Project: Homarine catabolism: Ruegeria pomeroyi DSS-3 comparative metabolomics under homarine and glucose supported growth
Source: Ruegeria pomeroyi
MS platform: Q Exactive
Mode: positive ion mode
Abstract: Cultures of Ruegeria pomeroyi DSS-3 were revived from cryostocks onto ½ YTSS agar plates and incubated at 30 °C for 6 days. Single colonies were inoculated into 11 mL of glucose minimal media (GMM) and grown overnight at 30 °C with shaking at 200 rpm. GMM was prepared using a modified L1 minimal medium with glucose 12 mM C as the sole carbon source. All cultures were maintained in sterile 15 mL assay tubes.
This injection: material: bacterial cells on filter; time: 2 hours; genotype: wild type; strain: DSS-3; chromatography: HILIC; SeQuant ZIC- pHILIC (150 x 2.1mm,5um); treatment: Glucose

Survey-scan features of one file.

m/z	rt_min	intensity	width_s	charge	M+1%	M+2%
226.1591	6.24	5.0e4	55	-	-	-
243.2068	6.24	3.5e4	46	-	-	-
65.0268	6.24	2.1e4	52	-	-	-
234.1853	6.26	3.1e4	67	-	-	-
342.2022	6.26	3.0e4	5	-	-	-
179.1624	6.26	2.8e4	17	-	-	-
89.0351	6.26	2.8e4	7	-	-	-
336.3261	6.27	4.4e4	13	-	-	-
163.0754	6.27	3.6e4	44	-	-	-
383.3994	6.27	2.8e4	32	-	-	-
226.2109	6.27	2.4e4	6	-	-	-
188.1282	6.27	2.0e4	62	-	-	-
186.2217	6.27	1.9e4	32	-	-	-
568.2961	6.29	3.0e4	19	-	-	-
140.1071	6.29	2.6e4	12	-	-	-
146.1176	6.29	2.1e4	13	-	-	-
140.0108	6.31	1.8e4	28	-	-	-
134.0966	6.32	2.4e4	60	-	-	-
278.2026	6.32	1.6e4	13	-	-	-
140.0819	6.34	1.8e5	4	-	-	-
124.0871	6.34	1.8e5	4	-	-	-
151.0973	6.34	1.6e5	4	-	-	-
136.0870	6.34	1.2e5	6	-	-	-
149.0823	6.34	9.3e4	10	-	-	-
154.0975	6.34	9.2e4	5	-	-	-
152.0818	6.34	8.6e4	7	-	-	-
109.0764	6.34	6.4e4	4	-	-	-
126.1027	6.34	6.1e4	4	-	-	-
176.0927	6.34	5.9e4	7	-	-	-
128.0821	6.34	5.9e4	10	-	-	-
150.1027	6.34	5.0e4	4	-	-	-
198.1489	6.34	4.3e4	153	-	-	-
96.0561	6.34	4.3e4	8	-	-	-
153.0771	6.34	4.0e4	6	-	-	-
139.0867	6.34	3.8e4	5	-	-	-
108.0562	6.34	3.8e4	4	-	-	-
137.0710	6.34	3.0e4	7	-	-	-
228.1232	6.34	1.8e4	18	-	-	-
164.1364	6.37	2.3e4	33	-	-	-
332.1856	6.37	2.3e4	7	-	-	-
189.1387	6.37	1.6e4	55	-	-	-
85.0767	6.42	1.6e5	4	-	-	-
438.3790	6.42	1.8e4	17	-	-	-
115.0950	6.45	1.9e4	57	-	-	-
95.0245	6.48	1.5e5	34	-	-	-
226.1802	6.48	4.4e4	65	-	-	-
150.0915	6.48	1.8e4	41	-	-	-
211.1078	6.48	1.7e4	16	-	-	-
231.2512	6.55	1.6e4	39	-	-	-
85.0515	6.61	3.8e4	14	-	-	-
118.0615	6.61	2.8e4	5	-	-	-
155.1179	6.61	2.6e4	57	-	-	-
268.1042	6.61	2.5e4	33	-	-	-
221.1374	6.61	1.7e4	13	-	-	-
142.0864	6.63	2.6e4	24	-	-	-
244.1909	6.63	1.9e4	59	-	-	-
116.0822	6.66	1.9e5	7	-	-	-
109.0764	6.66	1.8e5	4	-	-	-
89.0715	6.66	1.8e5	4	-	-	-
195.0878	6.66	1.8e5	4	-	-	-
142.0612	6.66	1.8e5	6	-	-	-
182.1038	6.66	1.5e5	4	-	-	-
202.1088	6.66	1.5e5	7	-	-	-
103.0870	6.66	1.5e5	7	-	-	-
144.0768	6.66	1.4e5	6	-	-	-
141.0660	6.66	1.4e5	5	-	-	-
129.0660	6.66	1.4e5	6	-	-	-
168.0769	6.66	1.3e5	8	-	-	-
123.0555	6.66	1.3e5	7	-	-	-
135.0666	6.66	1.3e5	6	-	-	-
195.1237	6.66	1.3e5	6	-	-	-
204.1242	6.66	1.2e5	5	-	-	-
232.1194	6.66	1.1e5	4	-	-	-
233.1140	6.66	1.1e5	5	-	-	-
130.0613	6.66	1.1e5	4	-	-	-
111.0669	6.66	1.1e5	4	-	-	-
143.0813	6.66	1.1e5	4	-	-	-
96.0562	6.66	1.1e5	6	-	-	-
127.0616	6.66	1.0e5	6	-	-	-
88.0511	6.66	9.4e4	14	-	-	-
85.0403	6.66	9.2e4	4	-	-	-
69.0455	6.66	9.0e4	10	-	-	-
156.1132	6.66	9.0e4	6	-	-	-
169.0722	6.66	8.2e4	7	-	-	-
155.0814	6.66	8.0e4	8	-	-	-
154.0608	6.66	7.6e4	6	-	-	-
113.0462	6.66	7.4e4	7	-	-	-
99.0922	6.66	7.3e4	7	-	-	-
127.0504	6.66	7.1e4	7	-	-	-
103.0506	6.66	7.1e4	6	-	-	-
100.0398	6.66	7.0e4	12	-	-	-
246.1348	6.66	6.8e4	8	-	-	-
107.0608	6.66	6.7e4	16	-	-	-
120.0559	6.66	6.5e4	5	-	-	-
240.1091	6.66	6.4e4	19	-	-	-
157.0973	6.66	6.0e4	6	-	-	-
132.0769	6.66	6.0e4	6	-	-	-
198.1236	6.66	5.9e4	5	-	-	-
115.0505	6.66	5.7e4	7	-	-	-
244.1188	6.66	5.4e4	4	-	-	-
139.0503	6.66	4.9e4	16	-	-	-
121.0763	6.66	4.9e4	7	-	-	-
279.1586	6.66	4.8e4	11	-	-	-
262.1425	6.66	4.8e4	7	-	-	-
153.0660	6.66	4.6e4	7	-	-	-
270.1472	6.66	4.3e4	8	-	-	-
114.0553	6.66	4.1e4	6	-	-	-
159.0765	6.66	4.0e4	9	-	-	-
217.1077	6.66	3.8e4	7	-	-	-
170.1289	6.66	3.5e4	6	-	-	-
153.1024	6.66	3.4e4	7	-	-	-
187.1078	6.66	2.9e4	10	-	-	-
257.1501	6.66	2.8e4	10	-	-	-
194.1288	6.66	2.7e4	12	-	-	-
105.0672	6.66	2.6e4	11	-	-	-
82.0658	6.66	2.4e4	7	-	-	-
133.0636	6.68	2.6e4	38	-	-	-
98.0969	6.69	1.7e4	26	-	-	-
397.2699	6.69	1.6e4	34	-	-	-
315.3006	6.71	4.9e4	106	-	-	-
112.0622	6.71	4.3e4	21	-	-	-
128.1072	6.71	2.2e4	57	-	-	-
202.2166	6.73	1.8e4	34	-	-	-
210.0584	6.73	1.8e4	50	-	-	-
194.0674	6.73	1.7e4	21	-	-	-
205.0561	6.74	1.6e4	30	-	-	-
183.0741	6.79	5.0e4	34	-	-	-
138.0429	6.79	2.3e4	23	-	-	-
175.0018	6.81	5.3e4	19	-	-	-
103.0870	6.86	1.7e5	4	-	-	-
200.0545	6.86	3.7e4	20	-	-	-
172.1697	6.87	1.7e4	47	-	-	-
170.1004	6.91	2.0e4	26	-	-	-
225.2074	6.94	1.2e5	165	-	-	-
86.1361	6.96	1.0e5	6	-	-	-
319.0548	6.96	2.2e4	52	-	-	-
478.8650	6.97	1.9e4	7	-	-	-
79.0423	6.97	1.9e4	20	-	-	-
226.2107	6.99	2.0e4	42	-	-	-
120.0658	7.02	2.0e4	24	-	-	-
275.1036	7.02	1.7e4	23	-	-	-
89.1079	7.02	1.7e4	52	-	-	-
211.1077	7.03	1.6e4	21	-	-	-
250.1780	7.05	2.9e4	49	-	-	-
174.1853	7.05	1.7e4	55	-	-	-
122.5473	7.05	1.6e4	9	-	-	-
111.0808	7.06	1.9e4	49	-	-	-
97.0653	7.06	1.7e4	52	-	-	-
218.9365	7.08	3.0e4	57	-	-	-
120.0779	7.08	2.7e4	12	-	-	-
171.0764	7.08	2.5e4	13	-	-	-
233.9148	7.08	1.9e4	50	-	-	-
130.0500	7.10	1.6e5	20	1	12	-
145.0495	7.10	5.8e4	20	-	-	-
206.0401	7.10	3.3e4	11	-	-	-
356.8804	7.10	2.8e4	26	-	-	-
199.1694	7.10	2.0e4	58	-	-	-
60.0674	7.10	1.7e4	47	-	-	-
96.0813	7.11	3.3e4	68	-	-	-
222.1489	7.11	1.7e4	23	-	-	-
144.9275	7.13	3.8e4	102	-	-	-
396.3947	7.13	3.1e4	30	-	-	-
142.1169	7.13	2.5e4	15	-	-	-
184.0581	7.13	2.5e4	13	-	-	-
140.9591	7.13	2.1e4	21	-	-	-
119.0832	7.13	1.8e4	11	-	-	-
235.9131	7.13	1.7e4	43	-	-	-
84.0450	7.14	9.7e4	18	-	-	-
195.1097	7.14	2.5e4	6	-	-	-
286.2489	7.14	2.2e4	31	-	-	-
330.2639	7.14	1.8e4	59	-	-	-
107.9672	7.16	3.2e4	64	-	-	-
139.0916	7.16	2.6e4	22	-	-	-
174.1125	7.16	2.0e4	9	-	-	-
259.1476	7.16	1.8e4	60	-	-	-
167.1544	7.16	1.8e4	58	-	-	-
147.9838	7.18	2.3e4	10	-	-	-
149.0598	7.18	2.0e4	12	-	-	-
209.0688	7.18	1.9e4	23	-	-	-
176.0657	7.19	2.0e4	10	-	-	-
168.1231	7.19	1.7e4	9	-	-	-
116.0709	7.21	9.6e4	21	-	-	-
318.3000	7.21	1.9e4	9	-	-	-
367.0939	7.22	2.7e4	17	-	-	-
352.2593	7.22	2.2e4	18	-	-	-
133.1054	7.24	3.7e4	16	-	-	-
218.2116	7.24	2.0e4	9	-	-	-
65.0268	7.24	1.7e4	7	-	-	-
123.8668	7.24	1.6e4	10	-	-	-
152.1009	7.25	9.3e4	22	-	-	-
119.0717	7.25	5.4e4	18	-	-	-
85.1180	7.25	4.3e4	12	-	-	-
445.1649	7.25	4.1e4	56	-	-	-
165.1388	7.25	2.7e4	25	-	-	-
69.1335	7.25	2.6e4	13	-	-	-
371.3269	7.25	2.2e4	31	-	-	-
87.0640	7.25	1.8e4	38	-	-	-
610.1839	7.25	1.6e4	21	-	-	-
128.9537	7.27	1.5e5	49	-	-	-
138.0914	7.27	8.9e4	78	-	-	-
87.1370	7.27	8.5e4	17	-	-	-
126.1589	7.27	8.5e4	13	-	-	-
137.0821	7.27	7.7e4	23	-	-	-
120.0779	7.27	4.0e4	15	-	-	-
76.0764	7.27	3.6e4	42	-	-	-
136.0758	7.27	3.5e4	27	-	-	-
141.0770	7.27	3.4e4	12	-	-	-
158.1540	7.27	2.3e4	67	-	-	-
180.0957	7.27	2.1e4	16	-	-	-
164.0069	7.27	2.0e4	15	-	-	-
624.2071	7.28	2.3e4	7	-	-	-
153.0910	7.28	1.6e4	58	-	-	-
182.0481	7.30	3.2e4	37	-	-	-
65.0765	7.30	1.7e4	9	-	-	-
143.1854	7.31	4.9e4	8	-	-	-
166.0832	7.31	3.5e4	23	-	-	-
86.1298	7.33	1.7e5	16	-	-	-
202.2112	7.33	3.8e4	13	-	-	-
85.3372	7.33	2.9e4	15	-	-	-
329.2798	7.34	4.1e4	84	-	-	-
84.9290	7.34	3.1e4	14	-	-	-
99.0383	7.36	6.3e4	13	-	-	-
265.1364	7.36	5.8e4	8	-	-	-
134.0326	7.36	2.8e4	15	-	-	-
115.1233	7.36	2.5e4	13	-	-	-
64.0165	7.38	1.4e5	45	-	-	-
161.0124	7.38	4.1e4	13	-	-	-
226.7994	7.38	3.4e4	18	-	-	-
216.0666	7.38	2.9e4	51	-	-	-
213.0934	7.38	2.5e4	21	-	-	-
152.1070	7.38	2.4e4	7	-	-	-
95.0245	7.39	1.7e5	94	-	-	-
175.1014	7.39	1.5e5	16	-	-	-
136.0216	7.39	3.6e4	31	-	-	-
118.0548	7.39	2.4e4	9	-	-	-
99.0252	7.41	8.4e4	10	-	-	-
232.0924	7.41	7.9e4	10	-	-	-
155.0042	7.41	6.4e4	17	-	-	-
180.0569	7.41	6.3e4	18	-	-	-
158.0813	7.41	3.6e4	28	-	-	-
454.3827	7.41	2.9e4	6	-	-	-
78.9563	7.41	2.3e4	67	-	-	-
143.1543	7.41	2.2e4	26	-	-	-
228.0916	7.42	1.3e5	11	-	-	-
313.1433	7.42	5.3e4	51	-	-	-
166.0499	7.42	3.4e4	26	-	-	-
172.9767	7.44	1.1e5	18	-	-	-
151.1312	7.44	3.7e4	10	-	-	-
222.1125	7.44	3.7e4	29	-	-	-
384.0645	7.44	3.3e4	13	-	-	-
123.0807	7.44	3.0e4	78	-	-	-
168.0656	7.46	1.9e5	14	-	-	-
158.0750	7.46	7.5e4	13	-	-	-
276.1078	7.46	5.3e4	19	-	-	-
124.0871	7.46	4.0e4	6	-	-	-
150.0584	7.49	1.9e5	13	-	-	-
294.1182	7.49	5.8e4	15	-	-	-
106.0867	7.50	1.8e5	159	-	-	-
316.1003	7.50	7.5e4	16	-	-	-
102.0554	7.50	5.3e4	21	-	-	-
154.0769	7.50	4.1e4	15	-	-	-
234.1853	7.50	2.9e4	8	-	-	-
123.8677	7.50	2.3e4	14	-	-	-
133.1052	7.52	5.7e4	20	-	-	-
156.1020	7.52	4.9e4	73	-	-	-
154.0443	7.52	3.2e4	11	-	-	-
231.0546	7.53	7.0e4	8	-	-	-
90.0457	7.53	5.8e4	17	-	-	-
64.0302	7.53	3.6e4	10	-	-	-
147.0805	7.53	3.5e4	41	-	-	-
96.0813	7.53	3.3e4	7	-	-	-
152.0708	7.53	2.7e4	9	-	-	-
197.0412	7.57	8.1e4	13	-	-	-
227.0651	7.57	5.7e4	10	-	-	-
190.0500	7.57	5.4e4	182	-	-	-
88.0974	7.57	4.3e4	14	-	-	-
60.0674	7.57	3.1e4	9	-	-	-
171.1380	7.57	2.9e4	7	-	-	-
88.0763	7.58	1.7e5	155	-	-	-
115.9480	7.58	4.3e4	17	-	-	-
177.0628	7.58	3.4e4	7	-	-	-
396.9158	7.58	3.1e4	7	-	-	-
104.9685	7.58	3.1e4	12	-	-	-
332.1623	7.58	3.1e4	6	-	-	-
67.0424	7.58	3.0e4	8	-	-	-
109.1016	7.58	3.0e4	21	-	-	-
193.0948	7.60	5.6e4	77	-	-	-
236.0729	7.60	5.3e4	35	-	-	-
181.1396	7.60	3.9e4	5	-	-	-
165.1386	7.60	3.6e4	9	-	-	-
163.0011	7.60	3.2e4	11	-	-	-
158.0813	7.60	3.1e4	9	-	-	-
60.0816	7.60	2.6e4	11	-	-	-
241.1546	7.61	1.0e5	21	-	-	-
100.9372	7.61	5.1e4	11	-	-	-
136.9943	7.61	4.1e4	16	-	-	-
150.9646	7.61	3.9e4	15	-	-	-
336.3259	7.61	3.8e4	70	-	-	-
112.0761	7.61	3.2e4	26	-	-	-
119.9916	7.63	1.3e5	16	-	-	-
191.1107	7.63	1.0e5	45	-	-	-
400.8872	7.63	6.3e4	27	-	-	-
89.0715	7.64	1.9e5	4	-	-	-
103.0870	7.64	1.7e5	5	-	-	-
111.0556	7.64	1.7e5	4	-	-	-
85.0766	7.64	1.7e5	5	-	-	-
111.0920	7.64	1.6e5	8	-	-	-
127.0867	7.64	1.5e5	5	-	-	-
239.0646	7.64	1.4e5	16	-	-	-
145.0972	7.64	1.3e5	5	-	-	-
109.0764	7.64	1.2e5	4	-	-	-
129.0661	7.64	1.1e5	5	-	-	-
123.0556	7.64	1.1e5	7	-	-	-
195.0876	7.64	1.1e5	7	-	-	-
165.9879	7.64	1.0e5	10	-	-	-
130.0612	7.64	1.0e5	8	-	-	-
159.0766	7.64	8.8e4	6	-	-	-
157.0971	7.64	7.3e4	9	-	-	-
69.0455	7.64	6.4e4	5	-	-	-
89.0351	7.64	5.7e4	12	-	-	-
115.0506	7.64	4.7e4	22	-	-	-
182.0674	7.64	4.4e4	12	-	-	-
96.0449	7.64	4.1e4	46	-	-	-
90.9165	7.64	3.5e4	8	-	-	-
275.1600	7.64	3.0e4	14	-	-	-
84.0643	7.66	1.3e5	216	-	-	-
216.0666	7.66	3.9e4	14	-	-	-
182.0481	7.66	3.7e4	23	-	-	-
95.0860	7.66	3.7e4	29	-	-	-
218.9367	7.66	3.7e4	8	-	-	-
250.0510	7.67	1.5e5	76	-	-	-
278.9032	7.67	7.3e4	9	-	-	-
125.1071	7.67	6.4e4	17	-	-	-
181.6460	7.67	6.2e4	15	-	-	-
180.3802	7.67	5.9e4	18	-	-	-
154.1226	7.67	3.1e4	9	-	-	-
179.1625	7.67	2.8e4	22	-	-	-
100.1126	7.69	1.5e5	39	-	-	-
445.1648	7.69	4.6e4	21	-	-	-
185.1283	7.69	4.6e4	20	-	-	-
356.8803	7.69	4.2e4	15	-	-	-
162.0088	7.70	4.0e4	57	-	-	-
172.1161	7.72	1.6e5	162	-	-	-
60.0582	7.72	1.5e5	59	-	-	-
119.1262	7.72	7.6e4	20	-	-	-
226.7959	7.72	4.3e4	21	-	-	-
277.0951	7.72	3.7e4	10	-	-	-
124.4599	7.72	3.5e4	7	-	-	-
84.0580	7.72	3.2e4	13	-	-	-
392.2874	7.72	2.9e4	26	-	-	-
680.4801	7.72	2.7e4	20	-	-	-
360.3234	7.72	2.6e4	14	-	-	-
235.0805	7.73	7.3e4	27	-	-	-
123.7418	7.73	4.5e4	12	-	-	-
113.1077	7.75	1.2e5	21	-	-	-
106.0529	7.75	4.6e4	47	-	-	-
166.0863	7.75	4.1e4	14	-	-	-
136.0217	7.75	3.2e4	11	-	-	-
154.0444	7.75	2.9e4	12	-	-	-
235.9130	7.75	2.4e4	7	-	-	-
139.0503	7.76	9.0e4	17	-	-	-
100.0398	7.76	5.4e4	65	-	-	-
218.9365	7.76	3.9e4	12	-	-	-
66.0346	7.76	3.9e4	31	-	-	-
396.3948	7.76	3.7e4	17	-	-	-
262.1241	7.76	3.1e4	16	-	-	-
193.1337	7.76	3.0e4	8	-	-	-
266.1000	7.76	2.7e4	14	-	-	-
355.3683	7.76	2.1e4	44	-	-	-
74.0607	7.78	1.0e5	27	-	-	-
62.9825	7.78	6.8e4	37	-	-	-
391.9607	7.78	2.5e4	22	-	-	-
162.1277	7.78	2.0e4	15	-	-	-
125.1096	7.80	5.4e4	10	-	-	-
119.0835	7.80	4.3e4	22	-	-	-
316.2846	7.80	2.4e4	12	-	-	-
168.1231	7.80	2.2e4	17	-	-	-
84.0450	7.80	1.8e4	53	-	-	-
125.1070	7.81	7.3e4	15	-	-	-
188.0319	7.81	3.4e4	19	-	-	-
85.0515	7.81	2.7e4	86	-	-	-
213.0936	7.81	2.5e4	31	-	-	-
176.1394	7.83	1.1e5	22	-	-	-
62.0730	7.83	9.1e4	14	-	-	-
284.0988	7.83	4.0e4	77	-	-	-
243.2068	7.83	2.8e4	83	-	-	-
139.0503	7.84	1.5e5	5	-	-	-
120.1021	7.84	8.4e4	15	-	-	-
155.0540	7.84	4.3e4	12	-	-	-
69.0455	7.84	4.1e4	30	-	-	-
195.1224	7.84	3.8e4	36	-	-	-
244.2636	7.84	3.0e4	13	-	-	-
332.1855	7.84	2.4e4	21	-	-	-
399.8907	7.84	2.0e4	7	-	-	-
85.0766	7.86	1.4e5	4	-	-	-
291.0698	7.86	1.0e5	11	-	-	-
332.0966	7.86	2.3e4	8	-	-	-
183.1016	7.86	2.1e4	14	-	-	-
268.1039	7.86	1.7e4	23	-	-	-
105.0678	7.88	2.8e4	12	-	-	-
